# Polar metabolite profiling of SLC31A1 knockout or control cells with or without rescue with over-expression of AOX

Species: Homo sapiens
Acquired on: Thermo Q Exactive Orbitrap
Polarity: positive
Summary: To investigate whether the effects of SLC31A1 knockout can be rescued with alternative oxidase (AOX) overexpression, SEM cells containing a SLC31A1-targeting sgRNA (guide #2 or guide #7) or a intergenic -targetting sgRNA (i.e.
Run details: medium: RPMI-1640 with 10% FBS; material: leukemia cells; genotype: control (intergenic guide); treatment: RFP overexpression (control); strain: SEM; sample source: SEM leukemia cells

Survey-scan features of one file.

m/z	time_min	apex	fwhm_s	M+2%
130.050	8.97	1.9e8	12	1
147.076	8.97	1.5e8	12	1
131.053	8.97	1.1e7	13	-
171.076	8.97	9.9e6	13	-
148.073	8.97	1.1e6	13	-
375.039	8.97	4.7e5	24	-
664.114	8.99	6.2e6	13	-
342.102	8.99	8.1e5	18	-
130.046	9.02	1.1e6	9	-
133.068	9.02	5.2e5	9	-
393.102	9.04	4.0e6	21	4
133.061	9.07	4.5e7	12	1
525.156	9.07	5.8e5	10	-
88.039	9.07	4.6e5	13	-
263.087	9.09	3.6e6	12	-
87.055	9.09	3.0e6	12	-
126.022	9.09	2.8e6	12	-
116.034	9.09	1.7e6	10	-
493.110	9.09	8.0e5	13	-
74.023	9.09	4.8e5	15	-
245.076	9.09	4.3e5	13	-
123.055	9.09	4.1e5	71	-
249.108	9.12	4.0e6	49	-
191.066	9.12	2.0e6	13	-
257.077	9.12	2.0e6	18	-
329.060	9.12	8.7e5	24	-
415.083	9.12	6.5e5	22	-
268.102	9.12	6.0e5	43	-
347.071	9.14	3.7e6	21	-
239.066	9.17	5.3e5	18	-
294.082	9.19	3.0e6	10	-
224.076	9.19	4.8e5	13	-
106.050	9.22	1.3e6	6	-
86.060	9.24	7.5e5	15	-
87.044	9.24	7.2e5	12	-
104.071	9.26	4.3e6	10	-
302.097	9.26	4.3e5	16	-
162.076	9.29	1.3e6	19	-
118.086	9.29	9.7e5	27	-
508.109	9.31	6.0e5	13	-
106.050	9.34	1.8e6	13	-
558.164	9.34	6.5e5	10	-
355.067	9.34	6.2e5	13	-
252.108	9.34	5.5e5	12	-
148.060	9.36	1.8e8	12	1
74.096	9.36	1.2e6	44	-
76.039	9.36	5.3e5	18	-
84.044	9.39	1.1e7	12	-
102.055	9.39	8.3e6	13	-
154.074	9.39	3.4e6	10	-
584.144	9.39	2.5e6	10	7
131.034	9.39	8.0e5	13	-
149.058	9.39	7.9e5	10	-
136.064	9.39	7.9e5	10	-
130.045	9.39	7.8e5	10	-
540.156	9.39	5.3e5	13	-
216.063	9.41	1.8e6	13	-
459.073	9.41	8.1e5	9	-
130.046	9.41	5.3e5	7	-
419.081	9.44	1.9e6	15	6
124.999	9.44	1.0e6	9	-
437.091	9.44	8.7e5	31	-
454.118	9.46	8.4e5	19	-
184.141	9.46	6.4e5	9	-
131.118	9.49	8.8e5	7	-
367.138	9.51	3.0e7	10	2
125.000	9.51	4.0e6	6	-
339.107	9.51	1.1e6	13	-
156.042	9.51	6.8e5	15	-
427.104	9.51	5.6e5	9	-
184.073	9.54	5.2e8	18	1
147.076	9.54	1.3e7	9	-
206.055	9.54	2.2e6	16	-
83.060	9.54	1.1e6	47	-
98.984	9.54	1.0e6	16	-
185.091	9.54	7.5e5	6	-
116.071	9.54	6.5e5	6	-
242.126	9.54	6.0e5	7	-
231.097	9.54	5.3e5	7	-
125.000	9.59	3.9e6	7	-
688.129	9.59	3.9e6	13	11
184.082	9.59	3.8e6	13	-
184.080	9.59	3.1e6	15	-
185.071	9.59	1.7e6	12	-
184.006	9.59	1.3e6	15	-
134.045	9.59	1.2e6	12	-
398.080	9.59	6.9e5	9	-
86.096	9.59	6.4e5	18	-
166.026	9.59	5.4e5	15	-
139.055	9.59	5.1e5	12	-
710.112	9.59	5.0e5	16	-
691.132	9.59	5.0e5	12	-
184.056	9.59	5.0e5	10	-
505.069	9.61	3.5e7	13	8
262.050	9.61	5.5e6	21	-
508.072	9.61	3.4e6	13	10
399.143	9.61	3.1e6	18	-
176.103	9.61	8.8e5	15	-
139.123	9.61	8.1e5	498	-
184.060	9.61	7.3e5	15	-
159.076	9.61	6.4e5	16	-
114.091	9.61	5.1e5	36	-
131.118	9.63	2.0e6	9	-
84.044	9.63	1.7e6	22	-
477.080	9.63	1.2e6	19	-
527.052	9.66	5.9e5	15	12
184.009	9.68	5.7e5	37	-
184.142	9.68	5.6e5	7	-
136.062	9.71	4.5e5	9	-
320.060	9.71	4.1e5	25	-
321.092	9.73	1.1e6	22	-
173.021	9.73	7.1e5	12	-
250.092	9.78	3.8e6	15	-
131.118	9.78	1.9e6	16	-
611.097	9.78	9.5e5	15	-
230.066	9.81	7.6e6	16	1
102.055	9.81	1.6e6	16	-
294.082	9.83	4.1e5	83	-
428.035	9.86	3.0e7	15	2
855.058	9.86	1.4e6	13	8
491.032	9.86	6.1e5	18	16
348.069	9.86	5.1e5	31	-
642.029	9.86	4.3e5	13	18
166.071	9.88	4.2e7	18	1
136.062	9.88	2.1e6	31	-
210.061	9.88	1.1e6	22	-
320.108	9.88	1.1e6	15	-
450.018	9.88	9.7e5	31	-
325.042	9.88	8.0e5	12	-
120.066	9.88	7.8e5	34	-
245.113	9.88	4.6e5	15	-
625.111	9.93	4.5e5	12	-
608.088	9.96	2.9e6	13	5
165.087	9.96	1.2e6	6	-
204.086	9.96	1.0e6	15	-
184.067	9.96	9.2e5	9	-
192.050	9.96	8.1e5	34	-
278.086	9.96	6.7e5	40	-
138.055	9.96	5.1e5	16	-
260.076	9.96	4.5e5	28	-
296.097	9.96	4.0e5	34	-
251.087	9.96	4.0e5	6	-
293.098	9.98	4.2e6	30	2
233.065	9.98	4.1e5	13	-
360.113	10.01	1.2e6	26	-
275.087	10.06	7.3e5	21	-
231.097	10.08	5.7e5	20	-
291.082	10.11	4.8e5	15	-
337.087	10.13	8.1e5	17	-
365.067	10.16	8.6e5	24	-
324.058	10.36	5.4e5	12	-
263.124	10.38	5.0e5	14	-
335.073	10.41	4.1e5	12	-
347.071	10.43	1.0e6	23	-
348.055	10.54	4.7e5	17	-
347.058	10.54	4.5e5	20	-
342.102	10.56	1.0e6	20	-
304.066	10.56	4.4e5	23	-
393.102	10.61	1.2e6	20	-
249.060	10.61	5.3e5	14	-
340.086	10.64	7.6e5	21	-
275.040	10.64	4.5e5	15	-
226.056	10.66	1.1e6	15	6
231.011	10.66	9.1e5	15	-
442.062	10.66	5.1e5	23	-
330.102	10.71	4.2e5	15	-
210.061	10.74	2.9e6	14	-
335.058	10.74	4.6e5	14	-
365.081	10.76	3.7e6	26	3
584.087	10.76	1.3e6	14	5
382.077	10.76	7.6e5	24	-
508.002	10.81	5.1e5	18	-
405.008	10.84	4.4e6	15	3
422.035	10.84	3.9e6	15	3
426.990	10.86	6.2e5	17	-
291.130	10.92	5.3e5	12	-
364.065	10.94	1.3e6	14	-
470.113	10.99	6.2e5	18	-
360.113	11.07	1.7e6	14	8
365.068	11.07	9.7e5	14	-
307.065	11.07	8.5e5	14	-
305.097	11.09	1.5e6	12	-
277.103	11.14	6.2e5	12	-
404.024	11.22	2.5e6	17	3
364.098	11.37	1.4e6	14	5
164.067	11.45	9.5e5	17	15
123.040	11.45	6.1e5	17	18
195.025	11.45	4.7e5	14	-
307.077	11.48	8.6e5	12	-
366.065	11.50	1.0e6	15	-
322.076	11.58	1.2e6	14	-
619.162	11.63	4.1e5	12	11
201.040	11.71	8.0e5	15	-
164.103	11.76	4.0e5	52	-
444.030	11.78	2.8e6	17	3
361.039	11.99	1.0e6	18	-
378.065	11.99	5.8e5	17	-
383.021	11.99	4.7e5	17	-
400.088	12.14	1.0e6	15	-
480.097	12.17	5.7e5	17	-
402.086	12.22	5.9e5	14	-
133.097	12.47	5.5e5	18	-
371.021	12.70	5.0e5	17	-
366.065	12.73	9.0e5	18	3
101.071	13.09	5.5e5	97	-
322.076	13.35	6.5e6	14	2
344.058	13.35	4.7e6	14	2
367.133	13.35	9.4e5	12	3
360.032	13.35	6.1e5	14	-
304.066	13.37	5.8e5	14	-
665.126	13.37	5.8e5	11	8
130.086	13.58	6.2e5	22	-
155.127	13.60	1.8e6	22	-
137.103	13.60	8.8e5	22	-
147.113	13.60	4.3e5	23	-
128.953	14.07	4.3e5	11	-
197.101	14.09	5.1e5	23	-
175.119	14.12	3.9e7	23	-
185.127	14.12	1.1e7	25	-
176.116	14.12	5.2e5	26	-
184.124	14.12	5.1e5	25	-
158.092	14.12	4.7e5	23	-
74.096	14.27	1.2e6	348	-
164.067	16.08	4.5e5	65	-
176.103	16.34	4.9e5	33	-
146.165	16.60	5.0e5	50	-
164.067	16.81	4.2e5	54	-
128.954	16.86	5.7e5	14	-
164.103	16.89	4.6e5	54	-
128.954	17.07	8.0e5	12	-
146.165	17.25	6.9e5	37	-
165.087	17.28	2.8e6	26	1
128.954	17.43	2.2e6	20	-
128.954	17.54	9.3e6	6	-
168.946	17.54	1.2e6	6	-
130.958	17.71	1.5e6	7	-
128.993	17.76	8.8e5	12	-
128.945	17.76	4.4e5	19	-
128.947	17.78	1.0e6	9	-
128.915	17.78	8.2e5	6	-
128.963	17.78	4.6e5	29	-
356.912	17.78	4.4e5	26	-
128.948	17.81	2.7e6	13	-
234.905	17.81	9.0e5	29	-
274.895	17.81	7.0e5	29	-
250.949	17.81	4.6e5	25	-
738.808	17.83	3.4e6	22	-
128.957	17.83	2.9e6	29	-
358.917	17.83	1.1e6	28	-
811.798	17.83	1.1e6	18	-
541.820	17.83	8.3e5	15	-
234.927	17.83	6.7e5	29	-
169.949	17.83	6.5e5	26	-
959.751	17.83	5.5e5	15	-
84.963	17.83	5.2e5	26	-
709.779	17.83	4.0e5	25	-
548.866	17.86	4.7e6	25	5
716.825	17.86	4.4e6	23	-
658.771	17.86	3.7e6	23	-
800.806	17.86	2.7e6	23	-
720.770	17.86	2.2e6	25	-
782.769	17.86	2.0e6	22	-
236.922	17.86	1.5e6	31	-
778.823	17.86	1.2e6	22	-
685.823	17.86	9.6e5	19	-
605.790	17.86	9.0e5	20	-
758.813	17.86	7.6e5	18	-
862.805	17.86	7.3e5	9	-
791.788	17.86	7.2e5	16	-
954.678	17.86	6.8e5	23	-
105.042	17.86	6.8e5	26	-
316.920	17.86	6.6e5	28	-
917.763	17.86	6.4e5	19	-
442.900	17.86	6.2e5	23	-
398.883	17.86	5.6e5	22	-
209.973	17.86	5.3e5	31	-
718.797	17.86	5.1e5	22	-
813.770	17.86	4.6e5	18	-
487.867	17.86	4.4e5	23	-
340.881	17.88	5.8e7	29	-
380.873	17.88	3.6e7	26	2
486.838	17.88	1.3e7	25	-
424.863	17.88	1.1e7	26	3
314.902	17.88	4.6e6	28	-
129.957	17.88	4.3e6	31	-
906.771	17.88	2.6e6	22	-
884.788	17.88	2.3e6	22	-
420.866	17.88	2.0e6	25	-
864.777	17.88	1.0e6	19	-
727.816	17.88	1.0e6	23	-
826.735	17.88	1.0e6	25	-
742.753	17.88	8.6e5	23	-
895.780	17.88	7.4e5	23	-
802.777	17.88	7.2e5	10	-
643.834	17.88	6.9e5	22	-
623.825	17.88	6.5e5	25	-
979.762	17.88	6.5e5	20	-
553.815	17.88	6.4e5	25	-
403.884	17.88	6.3e5	26	-
910.718	17.88	5.5e5	23	-
926.781	17.88	5.1e5	19	-
678.762	17.88	4.9e5	18	-
771.777	17.88	4.9e5	13	-
465.885	17.88	4.8e5	23	-
848.711	17.88	4.7e5	19	-
104.008	17.88	4.6e5	34	-
488.841	17.88	4.3e5	25	-
128.966	17.88	4.2e5	9	-
234.918	17.91	1.1e8	31	-
274.910	17.91	9.7e7	29	2
446.845	17.91	2.3e7	26	3
654.826	17.91	5.5e6	23	-
530.829	17.91	4.7e6	25	-
212.936	17.91	2.9e6	31	-
358.892	17.91	1.9e6	29	-
804.753	17.91	1.5e6	23	-
665.818	17.91	8.4e5	19	-
950.731	17.91	8.3e5	20	-
674.831	17.91	7.7e5	19	-
875.769	17.91	7.6e5	22	-
932.700	17.91	7.3e5	20	-
749.794	17.91	7.2e5	22	-
169.980	17.91	7.0e5	29	-
612.833	17.91	6.7e5	18	-
645.808	17.91	5.3e5	15	-
855.759	17.91	5.2e5	9	-
886.758	17.91	4.9e5	18	-
603.819	17.91	4.9e5	23	-
581.836	17.91	4.5e5	22	-
509.849	17.91	4.3e5	22	-
615.809	17.91	4.3e5	19	-
550.839	17.91	4.0e5	12	-
594.803	17.91	4.0e5	22	-
296.917	17.93	9.7e6	28	3
526.883	17.93	5.0e6	25	5
380.899	17.93	4.4e6	26	-
760.785	17.93	2.0e6	22	-
694.842	17.93	1.9e6	23	-
990.754	17.93	1.5e6	23	-
769.805	17.93	1.0e6	25	-
707.806	17.93	8.8e5	22	-
634.816	17.93	6.7e5	22	-
937.774	17.93	6.5e5	22	-
625.783	17.93	5.1e5	23	-
687.796	17.93	5.0e5	19	-
128.953	17.95	3.4e8	34	-
168.946	17.95	4.3e7	31	-
318.899	17.95	1.6e7	28	-
402.881	17.95	1.1e7	26	-
486.864	17.95	7.0e6	25	-
464.881	17.95	6.7e6	26	-
632.843	17.95	4.7e6	25	-
592.827	17.95	4.7e6	25	-
252.928	17.95	4.3e6	31	-
676.804	17.95	4.2e6	25	-
822.790	17.95	2.5e6	23	-
354.894	17.95	1.5e6	26	-
853.786	17.95	1.0e6	20	-
696.815	17.95	1.0e6	20	-
234.908	17.95	7.6e5	29	-
274.898	17.95	6.8e5	28	-
274.925	17.95	5.6e5	28	-
656.799	17.95	5.2e5	19	-
583.809	17.95	4.3e5	18	-
711.751	17.95	4.0e5	26	-
552.811	17.98	1.0e7	25	-
208.939	17.98	8.4e6	31	-
570.845	17.98	6.0e6	25	-
508.846	17.98	5.2e6	25	-
614.806	17.98	4.1e6	25	-
636.789	17.98	3.7e6	25	-
592.802	17.98	3.5e6	25	-
698.787	17.98	3.5e6	25	-
235.921	17.98	2.7e6	31	-
968.770	17.98	2.3e6	19	-
130.958	17.98	2.2e6	26	-
341.884	17.98	2.0e6	29	-
764.731	17.98	1.4e6	23	-
698.760	17.98	1.1e6	25	-
780.796	17.98	1.1e6	18	-
842.794	17.98	7.3e5	20	-
833.781	17.98	6.6e5	19	-
866.753	17.98	6.5e5	18	-
487.841	17.98	6.1e5	25	-
717.827	17.98	4.9e5	25	-
422.884	17.98	4.1e5	23	-
928.755	18.00	1.4e6	25	-
342.885	18.00	1.1e6	29	-
844.767	18.00	1.1e6	23	-
948.758	18.00	7.0e5	19	-
106.972	18.00	4.9e5	23	-
601.846	18.00	4.5e5	16	-
610.860	18.03	1.8e6	25	-
146.165	18.03	1.4e6	143	-
128.915	18.03	9.4e5	13	-
128.993	18.03	7.2e5	16	-
946.786	18.03	6.1e5	19	-
82.026	18.03	6.1e5	28	-
499.827	18.03	5.0e5	20	-
128.949	18.05	2.2e6	22	-
